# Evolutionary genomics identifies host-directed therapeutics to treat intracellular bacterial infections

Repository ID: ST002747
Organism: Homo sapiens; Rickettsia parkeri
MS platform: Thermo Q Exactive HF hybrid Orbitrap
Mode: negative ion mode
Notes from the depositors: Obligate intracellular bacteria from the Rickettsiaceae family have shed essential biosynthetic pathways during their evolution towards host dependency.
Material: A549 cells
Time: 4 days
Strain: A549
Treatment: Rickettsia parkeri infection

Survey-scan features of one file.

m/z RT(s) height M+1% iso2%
748.6092 502 4.5e5 - -
765.6369 502 4.5e5 47 23
738.6252 502 3.5e5 - -
788.6472 502 3.2e5 54 -
782.6519 502 2.9e5 50 -
796.6688 502 2.5e5 57 -
867.7063 502 2.2e5 - -
807.6541 503 4.7e5 32 -
998.7037 503 3.6e5 - -
760.6217 503 2.7e5 46 -
865.6538 503 2.4e5 - -
740.6417 503 3.7e5 43 -
704.6594 503 3.5e5 - -
744.5532 503 2.5e5 52 -
850.6345 503 2.3e5 - -
752.6427 503 2.2e5 - -
756.6371 503 2.0e5 60 -
792.6353 504 7.4e5 54 -
673.5928 504 3.2e5 - -
1089.8102 504 2.4e5 - -
1391.8993 504 7.7e5 87 -
1419.9302 504 4.7e5 78 -
393.2847 504 2.0e5 - -
678.6436 504 1.3e6 45 13
786.6353 504 1.2e6 49 -
661.6271 504 5.3e5 24 -
1038.7362 504 5.2e5 67 -
684.4571 504 4.8e5 70 -
970.7320 504 3.8e5 - -
676.6259 504 3.5e5 - -
1013.7243 504 2.2e5 - -
904.7055 505 1.2e6 64 24
983.7463 505 7.2e5 - -
939.7196 505 4.7e5 50 -
959.7019 505 4.2e5 72 28
986.7095 505 2.0e5 56 -
934.6948 505 1.9e5 - -
969.7299 506 6.0e5 - -
1024.7215 506 5.6e5 65 -
984.7471 506 3.8e5 - -
679.6005 506 2.2e5 - -
982.7528 507 3.6e5 - -
827.6959 507 2.6e5 - -
954.7568 507 3.9e5 50 -
758.4442 507 2.5e5 43 -
1004.7706 508 8.4e5 67 23
878.6649 508 5.8e5 49 -
835.4566 508 2.9e5 57 -
726.6177 508 6.0e5 - -
933.6883 508 2.8e5 - -
696.6088 509 5.0e5 - -
1012.7213 509 4.1e5 - -
968.7351 509 3.3e5 - -
997.7388 509 3.3e5 - -
755.6445 509 2.6e5 - -
818.4663 509 2.5e5 56 -
832.4828 509 2.4e5 57 -
301.7886 509 4.3e5 - -
980.7779 509 3.6e5 70 -
1331.9027 509 3.0e5 78 36
999.7079 509 2.6e5 46 -
561.3040 509 2.3e5 - -
900.7165 510 1.5e6 - -
1030.7867 510 2.6e5 60 -
1015.6935 510 1.9e5 - -
890.6877 510 1.8e6 59 49
852.6507 510 1.2e6 53 -
854.7098 510 1.1e6 58 -
822.6149 510 9.3e5 - -
394.2629 510 7.8e5 25 -
996.7349 510 5.0e5 - -
781.5705 510 4.6e5 - -
586.3276 510 2.8e5 - -
633.3438 510 2.7e5 - -
472.2403 510 2.6e5 - -
598.5174 510 2.6e5 - -
1417.9158 511 5.8e5 92 -
708.5283 511 2.3e5 - -
393.2955 511 2.3e5 - -
780.5678 512 7.9e5 - -
782.5703 512 2.0e5 - -
1357.9181 512 1.3e6 82 38
823.6175 512 5.7e5 - -
367.2440 512 5.4e5 23 34
695.5853 512 2.3e5 - -
712.5747 512 2.7e5 54 -
1379.8991 512 2.7e5 83 54
626.5486 512 2.6e5 - -
696.6507 512 1.9e5 - -
802.6352 513 2.2e5 61 -
1445.9464 513 4.7e5 86 -
1014.7836 513 3.2e5 37 -
738.5914 514 4.7e5 - -
1443.9301 514 3.2e5 - -
798.6398 514 2.3e5 46 -
735.6166 514 7.8e5 - -
682.6368 514 2.8e5 56 -
711.5734 514 2.4e5 - -
699.6272 515 9.9e5 42 -
721.6008 515 5.6e5 48 -
